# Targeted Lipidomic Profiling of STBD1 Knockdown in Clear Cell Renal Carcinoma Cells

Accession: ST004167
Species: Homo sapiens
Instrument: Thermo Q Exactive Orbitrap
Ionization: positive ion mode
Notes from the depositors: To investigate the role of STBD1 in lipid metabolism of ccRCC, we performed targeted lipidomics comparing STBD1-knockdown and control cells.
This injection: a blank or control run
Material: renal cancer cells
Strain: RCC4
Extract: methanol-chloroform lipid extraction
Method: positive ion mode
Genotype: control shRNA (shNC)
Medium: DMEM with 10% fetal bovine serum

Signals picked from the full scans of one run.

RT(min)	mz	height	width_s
7.70	871.5275	4.9e4	13
7.70	263.2367	3.0e4	13
7.70	1210.8131	2.5e4	10
7.70	254.2476	2.3e4	11
7.70	371.2428	2.3e4	58
7.70	343.2477	2.2e4	22
7.70	206.1539	1.8e4	17
7.70	212.1644	1.8e4	16
7.73	703.4541	3.8e5	8
7.73	719.4283	3.2e5	8
7.73	712.5144	2.6e5	6
7.73	547.3993	1.4e5	6
7.73	696.5384	9.7e4	6
7.73	810.5285	6.5e4	8
7.73	512.4165	5.2e4	81
7.73	298.2457	4.8e4	22
7.73	674.5565	4.6e4	6
7.73	793.4975	4.5e4	19
7.73	255.1954	4.4e4	247
7.73	255.2315	3.7e4	26
7.73	269.2473	3.6e4	27
7.73	213.1120	3.6e4	27
7.73	413.3253	3.5e4	8
7.73	639.5352	3.4e4	8
7.73	234.2213	3.2e4	24
7.73	483.4087	3.1e4	32
7.73	227.2002	3.0e4	9
7.73	658.5101	2.8e4	71
7.73	688.4917	2.6e4	18
7.73	265.2522	2.5e4	26
7.73	684.2035	2.4e4	47
7.73	209.1170	2.3e4	27
7.73	330.2633	2.3e4	13
7.73	243.9415	2.2e4	9
7.76	777.5375	1.6e5	9
7.76	396.4199	1.2e5	8
7.76	664.5276	1.1e5	18
7.76	606.5431	7.8e4	8
7.76	821.5009	6.9e4	9
7.76	271.1901	2.7e4	11
7.76	243.1226	2.7e4	34
7.76	267.2316	2.6e4	43
7.76	255.1588	2.5e4	13
7.76	356.2790	2.5e4	24
7.76	897.5414	2.2e4	9
7.76	208.1332	2.1e4	74
7.76	541.4503	1.8e4	34
7.78	1226.8092	3.0e5	8
7.78	1231.7642	2.3e5	8
7.78	1247.7386	2.0e5	8
7.78	797.5306	1.3e5	9
7.78	758.5607	1.1e5	14
7.78	792.5751	8.6e4	13
7.78	819.5125	8.3e4	11
7.78	1254.8283	2.6e4	6
7.78	557.4457	2.1e4	29
7.81	857.6093	4.6e4	16
7.81	554.5877	3.4e4	6
7.84	1024.6778	3.6e5	8
7.84	520.5093	7.6e4	6
7.84	1006.6677	6.9e4	6
7.84	888.5053	1.9e4	19
7.86	757.5583	4.1e5	18
7.86	778.5365	2.9e5	13
7.86	741.5234	7.5e4	10
7.86	830.5567	6.1e4	9
7.86	502.3165	4.9e4	15
7.86	794.5077	4.4e4	9
7.86	686.5092	3.9e4	8
7.86	473.2650	3.4e4	16
7.86	488.3007	2.9e4	22
7.86	885.4421	2.6e4	8
7.86	614.4093	2.5e4	22
7.86	808.5094	2.5e4	11
7.86	252.2320	2.4e4	24
7.86	344.2277	2.2e4	14
7.86	222.1486	2.2e4	19
7.86	644.4948	2.1e4	42
7.86	845.5290	2.1e4	35
7.86	824.5812	2.1e4	6
7.86	352.2459	2.1e4	14
7.86	522.5977	1.9e4	11
7.86	352.3208	1.8e4	24
7.89	804.5513	3.3e5	8
7.89	854.5123	2.9e5	10
7.89	1506.0977	2.2e5	6
7.89	843.6817	2.1e5	6
7.89	1528.0791	1.9e5	6
7.89	346.3330	1.8e5	8
7.89	1550.0612	1.4e5	8
7.89	780.5106	1.3e5	8
7.89	763.5368	1.3e5	8
7.89	299.2579	1.3e5	10
7.89	922.4993	1.2e5	11
7.89	829.6651	1.2e5	6
7.89	848.4955	1.2e5	8
7.89	741.5565	1.2e5	10
7.89	693.5999	1.1e5	6
7.89	844.4838	1.1e5	11
7.89	686.5565	1.0e5	6
7.89	1484.1138	9.2e4	6
7.89	787.6189	8.9e4	6
7.89	610.5400	7.8e4	8
7.89	916.4825	6.9e4	10
7.89	230.2476	6.4e4	32
7.89	773.6031	5.6e4	8
7.89	802.4988	5.0e4	8
7.89	984.4696	4.1e4	10
7.89	863.4616	4.0e4	8
7.89	980.4578	3.9e4	8
7.89	516.3325	3.6e4	19
7.89	276.1956	3.4e4	11
7.89	280.2351	3.2e4	43
7.89	836.5971	3.1e4	13
7.89	600.4684	2.9e4	63
7.89	221.1533	2.7e4	27
7.89	269.1744	2.7e4	21
7.89	726.5072	2.5e4	6
7.89	211.1326	2.3e4	24
7.89	304.2996	2.2e4	24
7.89	265.0032	2.2e4	24
7.89	443.4207	2.2e4	10
7.89	832.5176	1.9e4	11
7.89	220.1694	1.9e4	44
7.89	685.2041	1.9e4	42
7.89	733.5555	1.8e4	8
7.91	738.5068	3.0e5	8
7.91	740.5649	2.4e5	5
7.91	789.8032	8.1e4	16
7.91	758.5826	7.9e4	6
7.91	801.6344	7.8e4	8
7.91	785.5189	7.4e4	10
7.91	314.2686	6.0e4	29
7.91	912.4715	5.6e4	10
7.91	556.5297	5.1e4	8
7.91	820.5203	5.0e4	16
7.91	990.4865	4.7e4	11
7.91	429.4050	4.2e4	6
7.91	871.5014	3.9e4	10
7.91	777.6123	3.5e4	6
7.91	1058.4752	3.1e4	8
7.91	782.4714	2.9e4	8
7.91	664.4574	2.6e4	32
7.91	217.1949	2.6e4	29
7.91	358.3677	2.3e4	26
7.91	477.3799	2.0e4	29
7.91	442.4006	1.9e4	10
7.91	299.1852	1.9e4	15
7.91	363.3102	1.8e4	21
7.94	1215.7690	2.6e5	8
7.94	651.5350	2.6e5	6
7.94	1210.8139	2.0e5	8
7.94	526.5197	2.0e5	8
7.94	911.5650	1.2e5	6
7.94	933.5468	1.1e5	6
7.94	928.5911	1.1e5	6
7.94	718.5837	7.1e4	6
7.94	540.5352	4.5e4	26
7.94	840.6126	3.3e4	6
7.94	872.5406	2.6e4	13
7.94	206.1903	2.5e4	47
7.94	502.3737	2.2e4	24
7.97	1231.7442	1.6e5	6
7.97	551.5036	7.2e4	10
7.97	392.2877	1.9e4	40
8.00	833.5163	2.1e4	18
8.08	767.5379	1.7e5	6
8.08	271.2264	7.4e4	13
8.10	538.5192	4.1e5	6
8.10	755.5556	3.7e5	8
8.10	780.5533	3.4e5	14
8.10	775.5499	2.1e5	9
8.10	339.3448	1.9e5	15
8.10	861.5335	1.6e5	8
8.10	295.2264	1.5e5	15
8.10	340.2924	1.5e5	11
8.10	223.1690	1.5e5	6
8.10	384.3465	1.3e5	23
8.10	327.2528	1.2e5	144
8.13	859.5306	4.0e5	11
8.13	908.6154	2.6e5	8
8.13	636.4965	2.6e5	8
8.13	739.5271	1.7e5	6
8.13	783.5158	1.5e5	6
8.13	810.5329	1.1e5	6
8.15	390.3741	1.9e5	9
8.15	282.2787	1.5e5	15
8.15	790.5382	1.3e5	8
8.15	300.1442	9.3e4	15
8.18	790.5743	3.3e5	7
8.18	439.2133	3.1e5	156
8.18	716.5622	1.7e5	9
8.18	858.6009	1.7e5	14
8.18	290.2685	1.4e5	30
8.18	652.5377	1.4e5	9
8.20	383.3304	4.0e5	11
8.20	739.7188	3.9e5	6
8.20	810.5921	3.2e5	11
8.20	796.5070	3.1e5	12
8.20	341.3046	3.0e5	9
8.20	794.5694	2.4e5	12
8.20	818.5877	1.7e5	9
8.20	385.3465	1.5e5	9
8.23	930.6059	3.8e5	6
8.23	820.5853	2.2e5	15
8.23	795.5723	2.0e5	12
8.23	931.5280	1.7e5	9
8.23	753.6120	1.6e5	14
8.23	341.2317	9.7e4	6
8.25	729.5901	3.7e5	9
8.25	517.5318	3.3e5	5
8.25	609.3251	1.9e5	8
8.25	570.4574	1.3e5	5
8.28	1492.1771	1.1e5	10
8.31	891.5158	7.3e4	13
8.33	510.4882	2.4e5	8
8.33	1486.0817	2.0e5	10
8.33	606.5431	1.9e5	10
8.33	253.2156	8.2e4	11
8.33	267.1949	8.0e4	18
8.33	226.9511	7.3e4	30
8.33	505.1050	6.4e4	8
8.33	283.2264	6.4e4	32
8.33	663.4538	5.9e4	29
8.33	571.4603	5.7e4	8
8.36	812.4938	2.3e5	10
8.36	755.0377	2.0e5	8
8.36	784.5108	1.4e5	10
8.36	551.5029	1.1e5	8
8.36	790.6072	1.1e5	13
8.36	535.5389	9.5e4	6
8.36	252.2033	6.8e4	27
8.36	806.4932	6.3e4	8
8.36	235.2051	6.0e4	32
8.39	739.5996	4.0e5	14
8.39	732.6217	1.5e5	8
8.39	731.5519	1.2e5	7
8.39	890.5100	1.1e5	11
8.39	885.6197	8.3e4	13
8.39	779.5426	7.0e4	18
8.39	678.5425	5.4e4	10
8.39	283.1748	5.3e4	24
8.39	281.2469	3.4e4	8
8.41	708.5113	2.7e5	6
8.41	872.5381	2.0e5	11
8.41	839.5136	2.0e5	13
8.41	732.4858	1.6e5	14
8.41	814.5719	1.6e5	14
8.41	820.5255	1.1e5	10
8.41	1512.0978	1.0e5	13
8.41	233.1895	3.9e4	18
8.44	766.4757	2.2e5	8
8.44	631.4973	1.4e5	6
8.44	768.0450	1.1e5	6
8.44	707.8527	1.0e5	10
8.44	250.9872	6.3e4	22
8.44	313.2368	5.3e4	26
8.44	731.6016	5.2e4	10
8.47	796.5853	1.5e5	13
8.47	898.5543	1.3e5	19
8.47	846.5408	1.1e5	14
8.47	391.2838	8.9e4	34
8.47	256.2629	8.5e4	13
8.47	818.5669	6.9e4	14
8.47	228.1954	5.3e4	19
8.47	793.4958	5.1e4	13
8.47	512.4158	5.1e4	30
8.47	540.4468	4.5e4	21
8.47	664.4904	4.2e4	8
8.47	644.4924	3.3e4	11
8.47	279.1588	3.3e4	24
8.49	744.6091	1.8e5	6
8.49	286.2372	9.8e4	29
8.49	416.2145	9.1e4	34
8.49	816.6222	8.5e4	13
8.49	722.4861	8.2e4	6
8.49	860.5405	6.6e4	8
8.49	778.5362	6.4e4	10
8.49	264.2682	4.1e4	6
8.49	228.1043	3.5e4	13
8.49	270.2423	3.1e4	19
8.52	886.6228	3.9e5	6
8.52	864.6402	3.9e5	6
8.52	838.5588	3.4e5	10
8.52	1427.1377	2.6e5	6
8.52	1530.1339	2.3e5	6
8.52	759.6441	8.8e4	8
8.52	241.1793	5.8e4	29
8.52	283.2628	4.2e4	13
8.52	350.2663	4.1e4	21
8.55	492.5499	1.3e5	6
8.55	789.8031	9.7e4	30
8.55	847.5435	5.9e4	16
8.55	355.2836	5.1e4	32
8.55	284.2944	3.8e4	16
8.55	227.1272	3.7e4	21
8.57	856.5825	3.9e5	11
8.57	795.5599	2.1e5	13
8.57	812.5509	2.0e5	17
8.57	743.5445	1.7e5	8
8.57	916.5267	8.8e4	13
8.57	736.5845	6.2e4	10
8.57	283.1899	5.8e4	30
8.57	924.5712	5.7e4	16
8.57	1514.1097	5.3e4	13
8.57	265.1794	3.4e4	18
8.60	796.5266	4.3e5	13
8.60	789.5475	2.1e5	18
8.60	882.5979	7.6e4	14
8.60	1538.1106	6.7e4	10
8.60	832.5084	5.4e4	19
8.60	440.2162	3.1e4	17
8.63	810.5277	1.1e5	19
8.63	556.5303	7.5e4	16
8.63	712.4891	7.2e4	11
8.63	439.3816	3.4e4	24
8.63	215.1275	2.4e4	14
8.65	906.6064	3.4e5	8
8.65	889.5800	3.2e5	8
8.65	911.5621	3.0e5	8
8.65	781.0533	9.6e4	10
8.65	746.5051	9.0e4	19
8.65	591.5352	8.3e4	8
8.65	437.1934	6.8e4	30
8.65	734.4707	5.3e4	10
8.65	318.3001	4.7e4	13
8.65	549.4881	4.1e4	10
8.65	473.2644	4.0e4	8
8.65	454.2320	3.9e4	13
8.65	502.3165	3.9e4	18
8.65	842.5225	3.5e4	11
8.65	474.2850	3.4e4	21
8.65	241.2158	2.9e4	11
8.68	838.5108	1.7e5	21
8.68	933.5454	1.4e5	6
8.68	750.5423	1.2e5	10
8.68	288.9217	1.1e5	16
8.68	820.5842	1.1e5	10
8.68	762.5005	1.0e5	6
8.68	524.5404	8.3e4	8
8.68	784.4881	6.7e4	6
8.68	302.3051	4.6e4	21
8.68	837.5473	3.6e4	8
8.68	408.3674	3.4e4	14
8.68	377.3254	2.8e4	13
8.68	281.2103	2.7e4	11
8.68	278.8927	2.5e4	10
8.68	206.1900	2.4e4	13
8.68	245.1379	2.1e4	10
8.71	822.5411	2.9e5	8
8.71	341.3048	2.0e5	22
8.71	865.5292	1.9e5	14
8.71	864.5252	1.8e5	8
8.71	659.2659	1.7e5	7
8.71	339.2891	1.6e5	10
8.71	816.5876	1.3e5	13
8.71	794.0611	1.2e5	6
8.71	842.6315	9.3e4	8
8.71	518.5662	7.8e4	6
8.71	708.2644	6.4e4	6
8.71	942.5428	6.0e4	10
8.71	617.5509	5.3e4	10
8.71	868.5873	4.0e4	8
8.71	710.2623	3.5e4	7
8.71	234.2212	2.4e4	8
8.73	417.1588	3.3e5	7
8.73	643.2926	3.2e5	8
8.73	717.5905	2.6e5	10
8.73	738.5046	2.1e5	8
8.73	512.5038	1.8e5	20
8.73	739.5720	1.2e5	8
8.73	891.5460	1.0e5	10
8.73	760.4870	8.8e4	7
8.73	250.1774	4.5e4	13
8.73	264.1953	2.9e4	10
8.73	311.2575	2.9e4	10
8.76	788.5165	2.6e5	6
8.76	625.5199	6.1e4	7
8.79	792.5544	3.1e5	8
8.79	712.5248	2.0e5	6
8.79	781.6448	1.5e5	6
8.79	796.5855	1.2e5	8
8.81	519.4619	1.1e5	6
8.84	1559.1753	3.0e5	11
8.84	1185.8943	2.6e5	11
8.84	811.6645	2.2e5	18
8.84	438.3791	1.4e5	46
8.86	1148.8810	3.8e5	9
8.86	787.5938	3.3e5	19
8.86	1523.1174	3.1e5	7
8.86	1151.3962	3.1e5	11
8.89	770.5102	4.0e5	11
8.89	1180.8797	2.2e5	11
8.91	1305.1289	3.8e5	7
8.91	633.6710	3.7e5	7
8.91	860.6176	3.5e5	9
8.91	1183.3804	1.8e5	11
8.94	775.5389	3.8e5	8
8.96	715.5442	2.5e5	11
8.99	833.5528	3.8e5	22
